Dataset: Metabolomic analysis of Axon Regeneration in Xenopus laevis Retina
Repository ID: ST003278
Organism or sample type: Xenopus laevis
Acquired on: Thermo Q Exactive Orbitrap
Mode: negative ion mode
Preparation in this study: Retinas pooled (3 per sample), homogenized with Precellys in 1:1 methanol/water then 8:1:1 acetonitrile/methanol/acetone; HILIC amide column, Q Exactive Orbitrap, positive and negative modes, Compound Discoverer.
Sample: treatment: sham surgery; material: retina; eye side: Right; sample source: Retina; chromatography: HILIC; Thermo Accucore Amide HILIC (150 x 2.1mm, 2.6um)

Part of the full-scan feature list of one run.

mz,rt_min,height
158.9778,3.14,9.1e3
286.0896,3.14,8.7e3
321.1030,3.14,8.3e3
253.8270,3.14,8.3e3
182.8962,3.14,7.3e3
318.0874,3.14,7.1e3
161.8491,3.14,6.7e3
159.8445,3.14,6.7e3
268.0764,3.14,6.7e3
216.8768,3.14,6.6e3
179.8397,3.14,6.6e3
284.0811,3.14,6.3e3
258.8192,3.14,5.9e3
181.8368,3.14,5.7e3
171.0072,3.14,5.4e3
197.8365,3.14,4.9e3
433.2362,3.14,4.9e3
135.0749,3.14,4.7e3
126.8800,3.14,4.5e3
127.8963,3.14,4.4e3
71.5204,3.14,3.9e3
129.0183,3.14,3.6e3
452.9234,3.14,3.6e3
287.1517,3.14,3.1e3
197.8032,3.15,2.7e4
172.8672,3.15,1.2e4
256.8220,3.15,8.6e3
273.8275,3.15,6.8e3
128.9319,3.15,5.8e3
315.1161,3.15,5.1e3
157.8623,3.15,4.5e3
197.7781,3.15,4.3e3
161.8750,3.15,3.9e3
300.0315,3.15,3.5e3
789.4189,3.15,3.5e3
174.9554,3.15,3.4e3
164.8992,3.15,3.4e3
158.8459,3.19,2.3e4
221.8522,3.19,1.5e4
163.8463,3.19,8.0e3
234.9875,3.19,6.9e3
197.9628,3.19,6.2e3
197.0312,3.19,5.4e3
789.4628,3.19,3.7e3
144.8939,3.19,3.7e3
91.0256,3.19,3.5e3
260.1042,3.19,3.4e3
107.9927,3.24,3.1e4
94.9796,3.24,1.5e4
186.1031,3.27,4.7e4
164.8353,3.29,4.6e4
156.0558,3.29,1.0e4
288.0879,3.29,4.7e3
187.8605,3.40,4.7e4
186.0014,3.40,4.2e4
189.8575,3.40,2.8e4
107.9927,3.40,1.4e4
87.7121,3.40,3.3e3
144.9909,3.41,2.1e4
172.0832,3.41,1.9e4
157.8716,3.41,1.7e4
189.9310,3.47,1.3e4
273.8274,3.47,4.3e3
172.0936,3.47,3.2e3
186.0014,3.48,5.2e4
173.0844,3.48,3.5e4
223.7983,3.48,3.2e4
157.8715,3.48,2.8e4
158.8459,3.48,2.2e4
180.8990,3.48,2.1e4
135.9700,3.48,1.8e4
172.0839,3.48,1.7e4
195.8056,3.48,1.4e4
176.8167,3.48,1.4e4
129.9748,3.48,1.4e4
156.0559,3.48,1.2e4
125.8992,3.48,1.1e4
214.8796,3.48,1.0e4
224.8266,3.48,9.9e3
307.9609,3.48,9.5e3
220.8140,3.48,9.0e3
125.8980,3.48,9.0e3
146.9377,3.48,8.6e3
172.0923,3.48,8.0e3
263.1152,3.48,7.5e3
142.8957,3.48,7.2e3
259.0500,3.48,6.9e3
329.1315,3.48,5.8e3
258.8192,3.48,5.6e3
256.8221,3.48,4.5e3
145.9408,3.48,4.3e3
181.8368,3.48,4.2e3
226.8238,3.48,4.1e3
264.1356,3.48,4.1e3
169.8733,3.48,3.3e3
167.9311,3.48,3.3e3
126.8799,3.48,3.1e3
190.9279,3.50,5.0e4
221.8003,3.50,4.4e4
138.8592,3.50,3.8e4
180.9724,3.50,3.5e4
259.8164,3.50,3.4e4
123.9010,3.50,3.2e4
128.9585,3.50,3.1e4
139.0010,3.50,2.8e4
248.9605,3.50,2.5e4
231.9315,3.50,2.5e4
197.8026,3.50,2.1e4
178.8148,3.50,2.1e4
170.8701,3.50,1.8e4
157.8702,3.50,1.7e4
235.9260,3.50,1.5e4
316.9481,3.50,1.4e4
172.8671,3.50,1.2e4
222.8296,3.50,1.2e4
159.8686,3.50,1.0e4
249.0993,3.50,9.8e3
191.8545,3.50,9.7e3
102.9556,3.50,9.6e3
218.8169,3.50,9.4e3
179.9021,3.50,8.6e3
105.9593,3.50,8.5e3
298.0966,3.50,8.2e3
105.0182,3.50,8.2e3
118.0135,3.50,8.1e3
185.8650,3.50,7.5e3
288.0881,3.50,6.5e3
119.9459,3.50,6.3e3
408.1793,3.50,6.1e3
249.9420,3.50,5.6e3
182.8961,3.50,5.6e3
180.8116,3.50,5.2e3
88.0028,3.50,4.9e3
174.9554,3.50,4.6e3
265.8511,3.50,4.5e3
197.8893,3.50,4.5e3
188.9326,3.50,4.5e3
204.9436,3.50,4.4e3
192.9284,3.50,4.4e3
227.7935,3.50,4.4e3
141.8670,3.50,4.2e3
89.0232,3.50,4.2e3
118.9297,3.50,4.2e3
197.9628,3.50,3.8e3
332.1231,3.50,3.7e3
192.0508,3.50,3.4e3
297.8693,3.50,3.1e3
178.9767,3.54,2.1e4
112.9867,3.55,9.5e3
789.4368,3.55,3.3e3
162.9816,3.57,4.0e4
107.9927,3.57,2.4e4
144.9909,3.57,1.9e4
789.4635,3.59,3.5e3
180.9725,3.62,4.0e4
186.0014,3.62,3.9e4
128.9586,3.62,2.5e4
316.9482,3.62,1.2e4
137.0082,3.62,1.0e4
135.0302,3.62,9.5e3
384.9358,3.62,7.9e3
146.9650,3.62,6.0e3
332.9224,3.62,4.0e3
148.9509,3.64,3.5e3
82.9706,3.68,5.3e4
524.2787,3.68,3.8e4
138.8592,3.68,3.5e4
173.0844,3.68,3.4e4
257.0530,3.68,2.7e4
172.0911,3.68,2.4e4
135.9700,3.68,1.9e4
300.0969,3.68,1.7e4
195.8152,3.68,1.7e4
166.8324,3.68,1.5e4
164.0040,3.68,1.4e4
195.8055,3.68,1.3e4
246.1248,3.68,1.3e4
206.0125,3.68,1.2e4
305.9634,3.68,1.1e4
156.0559,3.68,1.0e4
159.8686,3.68,9.9e3
158.9778,3.68,9.7e3
187.1065,3.68,9.6e3
126.9349,3.68,7.4e3
245.9474,3.68,5.9e3
293.0895,3.68,5.1e3
253.8269,3.68,4.9e3
284.0811,3.68,4.8e3
267.0737,3.68,4.7e3
309.9584,3.68,3.9e3
172.1100,3.68,3.7e3
88.0027,3.68,3.6e3
92.0058,3.69,5.2e4
107.9927,3.69,2.3e4
172.0837,3.69,1.4e4
325.1846,3.69,5.4e3
594.3227,3.69,4.5e3
498.2632,3.69,3.8e3
252.1088,3.69,3.5e3
172.0944,3.69,3.1e3
288.0882,3.71,4.2e3
87.7143,3.71,3.6e3
199.7978,3.75,4.2e3
82.9706,3.76,5.7e4
197.8025,3.82,2.5e4
197.8034,3.82,2.2e4
186.0180,3.82,6.3e3
612.3312,3.82,4.5e3
180.9724,3.83,3.1e4
248.9605,3.83,1.7e4
166.0172,3.83,1.4e4
316.9481,3.83,1.1e4
102.9556,3.83,1.1e4
199.7995,3.83,1.0e4
190.9279,3.83,8.4e3
137.0082,3.83,8.3e3
150.0412,3.83,7.8e3
602.3027,3.83,7.5e3
163.8461,3.83,6.8e3
135.0302,3.83,6.1e3
92.9268,3.83,6.1e3
267.9530,3.83,5.5e3
170.9435,3.83,4.9e3
215.8682,3.83,3.6e3
303.0505,3.83,3.2e3
94.9239,3.85,4.1e3
162.8408,3.90,7.5e3
186.0014,3.92,1.1e4
197.8024,3.97,2.5e4
183.8340,3.97,3.3e3
199.7994,4.01,1.0e4
107.9927,4.01,7.8e3
182.0219,4.01,5.7e3
186.0014,4.03,1.4e4
173.0844,4.03,1.4e4
162.8353,4.03,6.6e3
91.0024,4.06,2.9e4
91.0027,4.06,1.8e4
102.9557,4.06,1.5e4
92.9268,4.06,1.2e4
94.9239,4.06,8.3e3
131.9903,4.06,4.9e3
160.8373,4.06,3.6e3
159.8444,4.08,1.7e4
112.9823,4.08,4.2e3
158.8459,4.09,5.3e4
197.8026,4.09,2.9e4
148.0065,4.09,1.5e4
129.9934,4.09,1.3e4
199.8091,4.09,1.2e4
144.9909,4.09,1.0e4
172.0829,4.09,9.0e3
124.9904,4.09,8.0e3
181.8367,4.09,7.8e3
179.8397,4.09,6.3e3
208.9342,4.09,5.5e3
221.9027,4.09,3.5e3
227.0164,4.09,3.3e3
84.9499,4.11,2.9e4
180.8990,4.11,1.1e4
104.9527,4.11,7.5e3
91.0043,4.11,5.9e3
116.0028,4.11,5.5e3
195.8024,4.11,5.1e3
171.0072,4.11,4.8e3
70.9448,4.11,4.2e3
72.9418,4.11,3.3e3
87.7195,4.13,3.2e3
195.8149,4.15,2.6e4
186.0014,4.16,1.8e4
199.8093,4.16,1.6e4
156.0559,4.16,1.2e4
131.9905,4.16,7.4e3
195.7820,4.16,5.3e3
195.8838,4.16,5.2e3
239.7603,4.16,4.5e3
225.0193,4.16,4.0e3
195.7380,4.16,3.6e3
186.1031,4.18,4.2e4
138.8592,4.18,2.2e4
173.0844,4.18,2.1e4
68.9944,4.18,2.0e4
195.8043,4.18,1.3e4
172.0910,4.18,1.3e4
172.0835,4.18,1.3e4
164.8386,4.18,5.9e3
287.0782,4.18,4.6e3
195.8054,4.20,3.7e4
180.9725,4.20,2.7e4
112.9823,4.20,6.9e3
119.9459,4.20,5.2e3
332.9223,4.20,4.2e3
199.7995,4.23,2.0e4
180.8990,4.23,8.3e3
197.8357,4.23,6.3e3
197.7786,4.23,5.0e3
288.0876,4.23,3.1e3
311.1690,4.25,3.6e3
118.0135,4.25,3.6e3
128.9586,4.27,2.1e4
179.9021,4.27,1.0e4
108.9008,4.27,6.0e3
104.9527,4.27,5.5e3
238.9316,4.27,4.8e3
164.0039,4.27,4.5e3
196.9465,4.27,3.9e3
172.9406,4.27,3.7e3
110.8979,4.27,3.5e3
197.8027,4.29,4.4e4
166.8324,4.29,3.0e4
107.9846,4.29,1.3e4
211.8305,4.29,6.5e3
87.7164,4.29,5.8e3
789.4317,4.29,5.4e3
325.1847,4.29,4.7e3
249.0994,4.29,4.3e3
87.7160,4.29,3.9e3
195.7378,4.29,3.6e3
117.9999,4.29,3.1e3
190.9279,4.30,2.7e4
159.8443,4.32,5.5e4
92.0058,4.32,4.8e4
197.8113,4.32,3.3e4
195.8150,4.32,2.7e4
223.8492,4.32,2.3e4
199.8099,4.32,2.0e4
144.9909,4.32,1.7e4
194.1029,4.32,1.6e4
107.9927,4.32,1.3e4
94.9239,4.32,7.6e3
195.8398,4.32,4.7e3
165.8433,4.32,4.7e3
260.8162,4.32,4.2e3
318.0874,4.32,4.2e3
121.0033,4.32,4.1e3
88.0028,4.32,4.0e3
81.9770,4.32,4.0e3
94.9893,4.32,3.8e3
186.0711,4.32,3.8e3
89.0232,4.32,3.5e3
208.8396,4.32,3.5e3
206.8427,4.32,3.3e3
278.0553,4.32,3.3e3
68.9944,4.34,2.5e4
186.0014,4.34,2.4e4
300.0969,4.34,1.2e4
168.9886,4.34,9.5e3
126.9348,4.34,7.3e3
155.9697,4.34,6.6e3
114.9887,4.34,5.5e3
128.9319,4.34,4.9e3
135.0190,4.34,4.4e3
186.1031,4.36,5.7e4
214.1346,4.36,5.0e4
200.1188,4.36,4.7e4
212.9788,4.36,4.4e4
383.1574,4.36,2.9e4
187.8605,4.36,2.7e4
173.0844,4.36,2.5e4
391.1893,4.36,1.5e4
307.9609,4.36,1.3e4
328.1282,4.36,1.1e4
209.0614,4.36,1.1e4
232.1090,4.36,9.6e3
418.0812,4.36,9.5e3
314.1125,4.36,9.0e3
252.1088,4.36,9.0e3
345.1836,4.36,6.9e3
321.1029,4.36,5.6e3
293.0895,4.36,5.6e3
191.8546,4.36,3.8e3
197.8223,4.36,3.6e3
135.0748,4.36,3.6e3
312.9731,4.36,3.5e3
127.8690,4.36,3.1e3
166.8324,4.37,3.5e4
236.0959,4.37,2.2e4
386.0750,4.37,2.0e4
125.8992,4.37,1.9e4
223.7981,4.37,1.1e4
260.1407,4.37,8.7e3
224.0771,4.37,7.7e3
294.9824,4.37,7.3e3
164.0041,4.37,6.9e3
259.0500,4.37,6.8e3
368.0843,4.37,5.9e3
182.9880,4.37,5.1e3
789.4460,4.37,5.0e3
87.7170,4.37,4.5e3
197.7813,4.37,4.1e3
159.8685,4.37,4.0e3
219.0904,4.37,3.6e3
87.7155,4.37,3.5e3
189.9310,4.39,2.4e4
172.8671,4.39,1.9e4
197.8136,4.39,1.6e4
231.0709,4.39,3.6e3
68.9944,4.41,2.3e4
162.8407,4.41,1.9e4
172.0836,4.41,1.4e4
